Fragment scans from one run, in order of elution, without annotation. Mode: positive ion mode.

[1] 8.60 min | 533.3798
194.1029 2
221.1417 2
234.1220 2
251.1264 3
281.2903 3
290.2583 2
303.0750 2
530.3863 2
531.3702 8
533.3818 100

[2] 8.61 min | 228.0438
169.0412 5
186.0468 6
186.1932 4
189.0385 7
199.0042 6
228.0433 100

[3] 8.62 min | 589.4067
246.1494 10
276.1752 10
289.1472 10
307.1894 10
431.3138 15
482.3207 9
489.3598 9
533.3169 9
587.4348 31
589.4042 100

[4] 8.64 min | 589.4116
85.1039 19
139.0759 13
307.1895 14
333.2034 14
335.1897 13
335.2569 15
385.1916 13
555.4244 13
587.4133 19
589.4146 100

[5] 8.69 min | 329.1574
109.0986 19
165.0506 15
169.0887 15
213.1470 16
221.1097 16
268.2723 14
275.1446 16
311.2211 13
327.2484 14
329.1552 100

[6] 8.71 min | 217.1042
85.0991 6
86.1012 11
217.1061 100

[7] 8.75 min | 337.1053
114.0887 6
142.1148 6
163.1439 6
185.1724 8
189.0360 7
221.2217 6
249.2596 7
306.0759 6
321.3154 6
337.1049 100

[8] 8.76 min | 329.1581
183.0616 78
207.0888 71
241.0601 77
247.1676 72
295.1502 100
295.2614 74
309.1797 91
327.1762 98
327.2128 69
327.2492 68

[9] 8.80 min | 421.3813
85.1013 18
87.0480 23
107.0843 15
123.1182 15
191.1770 18
203.1792 15
257.2263 19
293.1734 16
347.1772 19
421.3781 100

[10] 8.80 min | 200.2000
101.0581 19
102.0772 11
107.0856 16
133.9913 17
137.9609 18
158.0017 17
176.0079 14
177.9786 24
200.2035 100

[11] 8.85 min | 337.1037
97.0669 10
100.0756 8
128.1151 10
139.0779 11
247.1273 13
251.2388 14
298.0368 9
335.1820 18
335.2585 13
337.1037 100

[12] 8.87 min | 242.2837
147.1152 14
183.0887 4
240.2323 13
242.2867 100

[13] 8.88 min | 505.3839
208.0528 6
220.1323 6
225.1372 5
235.1995 7
315.1013 5
406.2973 6
437.2635 6
503.2788 17
503.3932 19
505.3881 100

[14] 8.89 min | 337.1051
161.1309 9
203.1738 11
247.0800 8
298.1948 9
307.1069 7
319.1868 8
321.3229 13
335.1780 12
335.2127 15
337.1042 100

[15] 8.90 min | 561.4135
159.1146 18
261.1500 21
269.1425 18
277.1478 32
301.1182 19
305.1705 74
314.9908 16
558.4340 34
559.4044 66
561.4194 100

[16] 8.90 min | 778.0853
117.0925 15
283.2640 23
295.1976 14
432.4060 14
693.9950 100
694.9855 15
736.0444 39
775.4998 20
775.5947 15
776.5247 18

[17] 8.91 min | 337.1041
125.0639 8
163.1543 9
173.1367 8
267.1227 6
267.2653 7
296.9227 7
319.2784 7
329.2046 7
335.1840 13
337.1050 100

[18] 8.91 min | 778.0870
87.0443 13
236.9673 11
297.0836 14
449.9553 12
565.3531 11
693.9904 100
736.0299 34
774.5118 14
775.5528 23
778.0901 27

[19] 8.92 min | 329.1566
98.9832 17
215.1824 18
256.1252 14
269.2487 13
286.2465 22
293.1811 13
295.1818 20
327.1780 17
327.2087 18
329.1604 100

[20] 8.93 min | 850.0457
190.1191 6
208.1400 6
227.9281 8
299.9229 10
532.3917 7
563.9669 8
808.0018 100
809.0206 12
847.6188 6
850.0521 44

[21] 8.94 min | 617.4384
109.1023 7
173.1011 8
193.1255 6
230.1495 7
333.1745 16
361.1993 7
363.2188 7
409.3435 8
615.4391 18
617.4395 100

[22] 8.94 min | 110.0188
98.5107 100

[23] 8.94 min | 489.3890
95.0790 5
175.1172 7
185.0146 5
205.1200 16
271.0896 5
399.2645 4
443.2491 5
471.3104 4
471.4013 6
489.3911 100

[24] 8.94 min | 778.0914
231.1355 8
295.1898 9
371.0944 11
389.2531 8
429.9545 25
469.9665 14
693.9927 100
736.0436 26
775.5500 16
778.0833 30

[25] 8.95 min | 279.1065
121.1055 15
159.1152 10
164.0815 10
173.0412 100
183.1113 11
185.1201 14
189.0152 12
189.0654 10
261.8973 10
277.2117 10

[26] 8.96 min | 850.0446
131.0356 7
227.9290 8
248.9139 8
543.9594 7
675.9754 12
807.9988 100
808.9903 16
809.0413 6
847.6080 9
850.0472 56

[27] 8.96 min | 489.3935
113.0577 5
121.0628 5
173.0123 6
205.1216 16
233.0809 7
403.3334 5
438.1916 7
459.3765 5
487.3726 16
489.3880 100

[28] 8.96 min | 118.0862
118.0863 100
118.1246 31

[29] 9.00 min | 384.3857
151.1149 12
175.1295 14
180.1156 12
247.1247 15
253.1972 18
295.1885 13
335.2245 12
337.2637 9
338.3528 19
384.3867 100

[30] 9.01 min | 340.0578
86.0537 7
95.0885 10
167.1094 11
215.1701 13
243.2219 8
320.1678 8
321.3075 12
338.1025 8
338.3408 44
340.0597 100

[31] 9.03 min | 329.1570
162.0908 18
175.0409 19
253.1083 16
262.1985 19
270.0704 14
289.1691 16
289.7101 17
292.1602 18
327.2171 17
329.1543 100

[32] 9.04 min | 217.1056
105.0341 23
158.1526 10
170.1540 13
173.0592 15
174.0098 16
175.9907 11
217.1045 100

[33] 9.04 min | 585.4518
175.1501 6
195.1060 7
293.1994 7
295.2011 11
296.1883 7
303.1600 9
317.1701 18
397.3441 10
411.3622 100
412.3692 18

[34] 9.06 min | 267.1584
161.1274 28
169.0945 32
174.0845 27
184.8954 27
220.0675 34
232.0870 27
240.2692 28
243.9238 29
251.1623 27
267.1606 100

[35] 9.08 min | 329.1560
113.0607 13
186.9190 14
215.1257 10
215.9610 18
243.1868 11
293.1845 16
327.0691 12
327.1437 15
327.1892 11
329.1575 100

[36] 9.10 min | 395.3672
95.0831 27
122.0311 13
135.1158 19
159.1209 18
213.1665 15
247.2474 18
296.1635 14
297.2562 15
377.3115 14
395.3621 100

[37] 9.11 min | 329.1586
135.1149 19
193.1246 12
203.0165 19
253.1549 13
273.1840 22
287.1547 16
307.1149 11
311.1913 12
327.2351 27
329.1583 100

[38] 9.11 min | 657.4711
165.0900 12
291.2249 12
297.2694 15
401.2294 100
402.2290 13
403.2382 11
411.3592 61
412.3724 38
614.0138 11
657.4675 73

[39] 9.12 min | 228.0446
121.0963 6
188.0360 12
203.0025 2
228.0447 100

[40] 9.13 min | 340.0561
109.0670 11
184.0655 10
197.0504 17
225.0337 13
237.1178 10
244.0819 12
263.0843 17
338.1035 11
338.3435 40
340.0584 100

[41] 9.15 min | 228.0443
123.0851 7
124.0810 7
156.0365 10
210.0485 11
228.0458 100

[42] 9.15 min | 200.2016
86.1063 21
163.0774 16
176.0161 15
200.2030 100

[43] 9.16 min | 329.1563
111.0431 15
179.0069 21
268.2624 17
272.1471 16
327.1132 16
327.2106 15
327.2477 26
327.2942 16
327.3783 17
329.1541 100

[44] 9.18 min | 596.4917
118.0841 4
170.0917 4
195.1048 9
277.1818 6
283.2622 4
295.1920 20
296.1894 7
309.2823 4
411.3640 100
412.3602 15

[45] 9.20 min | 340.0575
206.0172 8
209.0795 15
215.0560 9
233.1444 10
246.1026 8
249.0698 8
256.2723 9
263.0745 12
338.3481 21
340.0598 100

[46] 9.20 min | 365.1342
93.0704 66
117.0945 70
134.1066 100
154.1213 93
173.1309 100
189.1608 79
195.1331 66
251.1340 97
347.3124 68
363.1523 74

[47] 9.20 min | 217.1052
97.9900 9
163.1426 15
167.0009 13
217.1062 100

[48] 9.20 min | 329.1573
109.1004 21
175.1497 22
235.2037 20
241.1150 21
295.2536 20
311.1864 26
327.1731 32
327.2412 34
327.2676 20
329.1555 100

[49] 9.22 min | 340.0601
164.1433 12
179.1052 13
209.0818 18
226.2083 12
245.0691 13
255.1341 16
321.3174 21
338.0949 19
338.3368 17
340.0551 100

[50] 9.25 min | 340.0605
155.1060 7
171.0402 6
175.1346 8
181.0459 6
197.0391 6
225.0371 14
281.2731 6
338.1093 6
338.3427 30
340.0576 100

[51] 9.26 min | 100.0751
98.8929 4
99.0540 43
100.0777 100
100.1120 39

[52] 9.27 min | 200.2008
115.9819 14
139.0956 21
159.9437 17
175.0418 19
196.0041 16
200.2032 100

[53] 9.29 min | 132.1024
121.9638 6
132.1016 100

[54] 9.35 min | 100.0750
100.0765 100
100.1134 25

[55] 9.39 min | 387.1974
113.0587 13
175.1063 12
179.1000 12
243.1929 11
259.2074 10
273.0169 11
297.1267 12
385.2646 14
385.3784 10
387.1971 100

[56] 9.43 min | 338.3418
111.1140 19
172.9929 15
177.1160 15
197.0463 14
223.0704 14
265.1208 14
297.1327 24
311.1816 14
320.0380 14
338.3372 100

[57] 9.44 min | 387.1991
97.0633 23
101.0625 35
151.1166 39
219.1192 34
225.0526 29
287.1462 23
329.1430 25
339.3339 26
385.2666 65
387.2017 100

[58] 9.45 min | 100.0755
100.0751 100
100.1158 34
100.1818 5
100.2578 3

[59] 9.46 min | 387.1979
149.1086 17
184.1073 16
205.1985 23
311.1935 16
335.8487 15
368.2778 20
385.2263 26
385.2632 29
385.3033 22
387.2017 100

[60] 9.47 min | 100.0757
82.0644 18
97.0270 22
100.0751 100

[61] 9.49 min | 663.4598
113.0580 36
125.0741 39
180.0005 33
227.1990 66
264.2669 59
327.0797 71
383.1428 39
495.2694 100
551.3275 72
607.3904 93

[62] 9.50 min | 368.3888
95.0433 100
135.1149 80
189.0084 87
201.2002 57
219.2142 62
229.1891 95
245.1126 63
287.2876 54
303.2975 88
327.0872 54

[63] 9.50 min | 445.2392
109.1035 21
127.1469 20
149.0233 17
165.1246 16
177.0898 16
257.0668 21
365.2083 18
429.0821 18
443.3354 20
445.2369 100

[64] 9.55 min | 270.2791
142.0450 96
169.1250 84
215.2285 100
224.1505 91
233.0273 91
251.1119 70
251.2399 75
252.2060 80
253.1056 81
268.2437 64

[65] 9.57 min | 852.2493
266.9966 13
299.0634 17
355.0717 30
359.0295 11
371.1071 30
445.1129 12
675.9895 13
808.0010 100
808.9966 19
850.0457 30

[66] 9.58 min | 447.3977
113.1282 25
148.0763 29
182.0879 25
295.0906 25
322.2097 23
331.2206 24
369.3455 27
400.2417 24
429.3638 23
445.2348 100

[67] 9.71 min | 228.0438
158.9857 5
164.0345 6
168.0652 9
169.0480 9
187.0357 9
201.0011 8
213.1421 11
228.0443 100

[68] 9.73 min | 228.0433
127.1093 16
139.1097 12
173.1300 8
228.0454 100

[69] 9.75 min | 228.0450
123.0777 5
135.0827 12
153.0937 17
209.1569 27
211.1202 14
228.0418 100

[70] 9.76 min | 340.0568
137.0971 10
183.0746 12
184.1745 17
197.0465 13
221.1644 13
225.0404 14
254.2486 10
293.1797 14
338.3429 32
340.0584 100

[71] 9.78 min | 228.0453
93.0700 9
109.0969 13
123.0824 12
165.1611 10
191.1889 11
193.1539 13
211.1360 9
213.1451 9
221.8986 9
228.0433 100

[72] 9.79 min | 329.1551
95.0087 34
97.0596 37
141.0906 16
191.1037 18
211.1376 15
223.1358 20
295.2615 22
310.3129 21
327.2594 15
329.1554 100

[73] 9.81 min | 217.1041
121.0997 19
171.1210 12
198.1119 21
217.1064 100

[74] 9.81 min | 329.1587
101.0737 14
103.0421 13
170.0327 17
237.0896 14
292.1377 11
295.2030 14
310.2789 13
327.0847 17
327.1786 18
329.1603 100

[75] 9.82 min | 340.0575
99.0414 12
109.1039 11
129.1137 11
209.0813 11
241.2395 9
253.1008 8
321.3259 15
338.1143 17
338.3375 23
340.0583 100

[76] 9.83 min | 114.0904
84.0818 11
114.0905 100

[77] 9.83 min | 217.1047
105.0333 21
116.0003 15
123.0770 14
123.1189 4
133.9320 9
156.1394 13
176.0105 16
190.0407 10
199.8839 4
217.1061 100

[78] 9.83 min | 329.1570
125.0199 20
233.0767 15
233.1137 17
233.1607 15
269.1776 19
281.9176 19
311.2982 17
327.1772 16
327.2148 21
329.1569 100

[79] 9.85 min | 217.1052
94.9037 12
133.9183 11
134.0123 11
140.9964 14
151.9759 8
159.1118 4
169.9452 6
174.1097 14
217.1054 100

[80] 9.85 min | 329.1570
98.9845 25
183.0611 18
198.1199 16
226.0874 22
241.9392 15
255.1026 14
276.1062 16
312.1854 18
327.1514 28
329.1560 100

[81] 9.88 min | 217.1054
95.0475 16
133.9257 18
137.1353 19
171.9836 10
175.1001 10
193.2332 7
217.1075 100

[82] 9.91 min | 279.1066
81.0313 34
99.0058 55
111.0767 14
118.0772 17
173.0414 100
210.9203 13
261.1862 15
262.1339 15
277.1749 16
279.1071 31

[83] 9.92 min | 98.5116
98.0712 100
98.5092 10

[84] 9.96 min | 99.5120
75.9590 17
79.0013 21
83.9964 24
87.0039 41
88.0039 95
90.9465 21
97.0096 100
97.9572 16
98.0068 33

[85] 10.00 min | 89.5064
77.9948 5
86.0055 4
87.0036 100
88.0048 6

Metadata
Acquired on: maXis
Run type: blank
Data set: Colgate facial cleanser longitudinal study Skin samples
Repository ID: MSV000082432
